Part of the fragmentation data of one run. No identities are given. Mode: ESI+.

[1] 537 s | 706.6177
706.618: 5
703.511: 3
284.267: 13
283.263: 100
270.251: 6
269.247: 37
256.234: 15
255.231: 54
241.217: 4

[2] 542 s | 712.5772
712.576: 100
710.549: 3
430.268: 3
429.265: 3
309.278: 11
285.267: 5
270.252: 3
267.156: 6
267.113: 3
265.143: 4

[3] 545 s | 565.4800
565.480: 100
563.432: 6
506.300: 2
311.246: 2
310.310: 2
282.275: 2
270.253: 2
257.234: 2
139.006: 2
119.090: 2

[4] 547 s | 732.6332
732.630: 5
730.529: 7
311.285: 5
310.281: 21
309.279: 100
296.266: 5
295.263: 23
282.252: 9
281.248: 49
267.232: 5

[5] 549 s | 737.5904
737.589: 100
735.463: 3
485.282: 4
445.294: 3
310.281: 10
309.273: 3
295.263: 3
282.252: 6
281.247: 4
227.203: 3

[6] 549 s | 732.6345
732.629: 5
729.529: 5
310.282: 21
309.279: 100
295.263: 28
282.251: 13
281.248: 67
267.230: 6
219.211: 5
133.085: 5

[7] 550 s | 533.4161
533.417: 100
362.188: 7
262.250: 13
260.137: 7
247.126: 8
173.130: 8
170.122: 8
167.104: 8
119.082: 8
115.038: 8

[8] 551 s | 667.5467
667.546: 100
385.234: 2
285.270: 2
284.266: 3
283.263: 3
270.251: 1
269.247: 1
257.238: 1
256.234: 1
255.232: 2

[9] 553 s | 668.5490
668.550: 100
666.533: 3
665.530: 2
413.265: 2
401.229: 2
387.225: 2
386.235: 3
385.236: 8
383.219: 2
283.263: 4

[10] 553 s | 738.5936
738.592: 100
736.553: 3
485.287: 4
445.290: 4
411.333: 2
308.148: 4
282.252: 3
281.246: 3
269.245: 2
199.168: 2

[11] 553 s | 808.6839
808.682: 14
284.266: 24
283.263: 100
281.246: 4
270.248: 4
269.246: 22
256.235: 8
255.232: 31
253.216: 12
177.113: 4

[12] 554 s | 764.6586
764.658: 16
298.280: 13
297.278: 53
284.265: 26
283.262: 100
271.254: 8
270.250: 19
269.247: 84
255.231: 15
253.217: 8

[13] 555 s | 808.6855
808.687: 13
297.280: 4
284.266: 21
283.263: 100
270.251: 4
269.247: 24
256.236: 8
255.232: 38
133.087: 3

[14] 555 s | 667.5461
667.546: 100
664.543: 6
387.209: 4
385.233: 12
311.301: 8
285.266: 4
284.268: 7
283.263: 5
227.198: 12
183.102: 4

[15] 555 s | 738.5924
738.592: 100
736.510: 5
735.543: 13
735.446: 6
485.289: 8
446.297: 5
445.290: 9
401.230: 7
153.092: 5
151.112: 8

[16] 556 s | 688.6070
686.495: 6
685.502: 5
402.234: 6
401.230: 11
310.283: 25
309.278: 100
295.262: 14
282.250: 12
281.247: 36
267.231: 4

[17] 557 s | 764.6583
761.551: 17
297.278: 34
284.264: 16
283.263: 100
281.250: 12
270.252: 14
269.247: 70
255.230: 39
253.215: 53
191.182: 14

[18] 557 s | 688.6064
686.504: 4
685.495: 7
401.229: 9
310.281: 26
309.279: 100
296.267: 5
295.263: 22
282.252: 11
281.247: 47
267.233: 5

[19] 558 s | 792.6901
792.688: 7
789.566: 3
312.294: 4
311.294: 23
310.284: 6
309.279: 28
297.280: 9
284.266: 20
283.264: 100
255.232: 6

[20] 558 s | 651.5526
651.552: 100
649.535: 15
284.263: 10
283.264: 12
269.244: 8
255.232: 14
228.202: 26
227.200: 85
213.187: 7
199.168: 22

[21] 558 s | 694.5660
694.566: 100
692.580: 3
692.528: 4
691.532: 4
399.221: 3
311.282: 4
283.264: 2
281.246: 3
227.201: 2
151.113: 3

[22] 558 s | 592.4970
592.498: 100
590.449: 79
589.443: 87
395.371: 10
305.174: 7
279.160: 8
277.225: 7
251.167: 7
223.107: 6
193.123: 6

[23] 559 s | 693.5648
693.565: 100
691.522: 3
691.477: 3
690.534: 2
311.287: 2
310.280: 3
309.275: 2
282.247: 2
281.248: 3
227.201: 2

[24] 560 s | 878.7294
878.731: 18
325.270: 4
310.281: 4
309.277: 12
299.293: 3
295.264: 7
282.253: 16
281.248: 100
219.209: 4
133.088: 5

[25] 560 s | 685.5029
685.500: 39
683.568: 11
683.497: 9
682.570: 19
402.233: 20
401.231: 64
310.281: 10
309.279: 83
295.264: 17
281.248: 100

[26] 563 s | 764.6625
764.660: 9
297.280: 5
284.268: 18
283.264: 100
270.252: 5
269.248: 29
256.236: 9
255.232: 36

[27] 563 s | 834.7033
834.704: 17
831.621: 4
310.284: 21
309.279: 100
296.266: 8
295.264: 24
282.251: 18
281.248: 60
177.113: 5
121.101: 5

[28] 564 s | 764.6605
764.660: 10
297.279: 6
284.266: 22
283.264: 100
270.251: 6
269.248: 28
256.235: 8
255.232: 45

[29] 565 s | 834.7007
834.699: 14
310.281: 5
309.279: 19
295.263: 13
283.256: 4
282.251: 19
281.247: 100
219.211: 7
133.087: 4
117.092: 4

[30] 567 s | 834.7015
834.699: 15
309.279: 11
295.263: 14
283.256: 3
282.250: 20
281.247: 100
219.212: 5
177.113: 3
135.116: 4

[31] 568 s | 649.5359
649.536: 100
647.483: 4
647.371: 1
363.238: 1
362.238: 1
361.233: 1
311.285: 1
310.282: 3
296.268: 1
281.244: 1

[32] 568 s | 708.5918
705.529: 12
451.284: 12
399.213: 17
283.263: 31
281.241: 12
255.230: 20
228.203: 18
227.201: 100
199.168: 26
147.119: 13

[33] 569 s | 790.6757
790.675: 13
787.570: 4
311.284: 5
310.282: 27
309.279: 100
296.268: 7
295.262: 16
282.249: 6
281.247: 43
133.085: 4

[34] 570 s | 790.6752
790.675: 11
788.565: 5
353.308: 4
310.282: 24
309.279: 100
296.267: 6
295.263: 21
282.250: 15
281.247: 64
133.084: 4

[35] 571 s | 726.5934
726.592: 100
724.580: 3
723.582: 2
470.294: 2
469.288: 4
417.226: 2
377.238: 1
359.221: 3
305.248: 2
284.261: 2

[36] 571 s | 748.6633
469.290: 4
312.298: 8
311.294: 17
310.280: 7
309.278: 24
297.278: 7
295.262: 6
284.267: 18
283.263: 100
281.247: 8

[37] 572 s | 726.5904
726.590: 100
723.558: 2
469.292: 2
417.220: 3
403.242: 2
401.230: 2
385.234: 2
285.270: 2
284.268: 3
283.261: 3

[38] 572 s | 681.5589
681.561: 100
679.557: 4
678.562: 7
399.207: 2
305.249: 4
284.268: 5
283.262: 3
269.246: 3
227.200: 3
151.111: 2

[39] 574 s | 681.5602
681.559: 100
679.552: 11
678.568: 6
443.347: 3
427.299: 4
283.262: 5
269.242: 5
255.232: 4
227.201: 5
185.129: 4

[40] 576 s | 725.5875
725.586: 100
723.564: 16
722.604: 10
283.260: 13
269.245: 11
256.230: 11
255.230: 40
242.218: 19
241.215: 49
227.198: 11

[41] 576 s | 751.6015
751.602: 100
749.584: 3
749.531: 3
748.562: 2
311.287: 3
310.282: 9
309.278: 11
283.260: 10
281.248: 4
149.096: 2

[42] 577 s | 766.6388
766.635: 9
485.284: 3
283.263: 11
256.235: 15
255.232: 100
241.219: 3
228.203: 4
227.200: 21
177.112: 3

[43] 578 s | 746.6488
746.652: 4
310.282: 30
309.279: 100
296.266: 3
295.263: 15
282.250: 8
281.248: 40

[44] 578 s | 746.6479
746.651: 5
310.283: 19
309.279: 100
296.268: 4
295.262: 26
282.250: 12
281.247: 62
219.209: 3
111.079: 3

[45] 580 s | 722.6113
722.610: 7
720.578: 6
719.577: 9
283.262: 9
256.234: 22
255.231: 100
241.216: 5
228.202: 5
227.200: 24

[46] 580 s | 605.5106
605.509: 100
603.495: 4
311.287: 2
295.259: 2
283.261: 8
269.243: 2
267.226: 2
262.150: 3
261.145: 3
253.216: 2

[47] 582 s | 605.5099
605.510: 100
603.486: 4
603.408: 4
602.485: 2
351.227: 6
283.263: 4
267.230: 3
261.139: 2
254.219: 2
253.214: 5

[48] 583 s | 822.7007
822.699: 10
311.294: 9
297.278: 4
285.270: 5
284.265: 17
283.263: 100
270.249: 5
269.247: 26
255.232: 8

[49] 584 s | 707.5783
707.578: 100
453.294: 5
361.240: 5
311.290: 8
309.280: 5
297.277: 4
284.267: 16
283.263: 41
282.252: 3
281.248: 5

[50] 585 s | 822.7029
822.701: 10
312.296: 3
311.294: 12
297.279: 4
284.267: 19
283.263: 100
270.251: 4
269.247: 19
255.232: 7
133.085: 3

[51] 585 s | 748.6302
748.631: 8
282.251: 20
281.248: 100
267.232: 11
253.216: 15
237.220: 4
219.211: 8
135.118: 3
133.087: 4
95.086: 4

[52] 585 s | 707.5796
707.579: 100
361.236: 4
311.292: 9
310.283: 4
309.279: 5
284.265: 8
283.263: 20
282.251: 5
281.247: 13
267.159: 3

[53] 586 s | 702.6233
361.235: 5
311.293: 8
310.282: 23
309.279: 100
295.264: 14
284.266: 7
283.263: 31
282.250: 10
281.247: 50

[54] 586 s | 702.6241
361.236: 5
311.291: 7
310.282: 24
309.279: 100
296.269: 5
295.264: 21
283.263: 28
282.252: 11
281.247: 74
267.232: 4

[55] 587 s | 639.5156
639.517: 100
637.536: 40
637.452: 2
485.396: 3
329.214: 2
327.192: 2
311.293: 2
283.262: 3
256.234: 6
255.231: 2

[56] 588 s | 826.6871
824.678: 13
284.266: 8
283.264: 27
270.251: 9
269.248: 55
256.236: 17
255.233: 100
241.217: 7
228.203: 9
227.201: 19

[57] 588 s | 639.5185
639.517: 100
637.538: 36
343.223: 1
283.260: 2
257.239: 1
256.234: 4
255.232: 4
227.201: 1

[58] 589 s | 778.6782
778.671: 7
311.294: 14
297.279: 8
285.269: 5
284.266: 17
283.263: 100
270.250: 10
269.250: 31
255.231: 40
227.200: 7

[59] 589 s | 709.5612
709.561: 100
707.581: 68
401.231: 5
282.252: 3
281.248: 3

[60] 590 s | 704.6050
309.279: 11
295.262: 7
283.262: 6
282.252: 18
281.249: 100
267.233: 8
253.217: 10
237.222: 4
219.211: 8
121.101: 5

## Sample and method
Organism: Homo sapiens
Mass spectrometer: maXis
Sample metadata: material: hand skin swab; side: Left; clinical group: transplant recipients, chronic illness; method: reverse phase C18, ESI positive, maXis Impact HD; time: lab visit; treatment: immunosuppressant therapy after organ transplant; extract: methanol 100%
Dataset: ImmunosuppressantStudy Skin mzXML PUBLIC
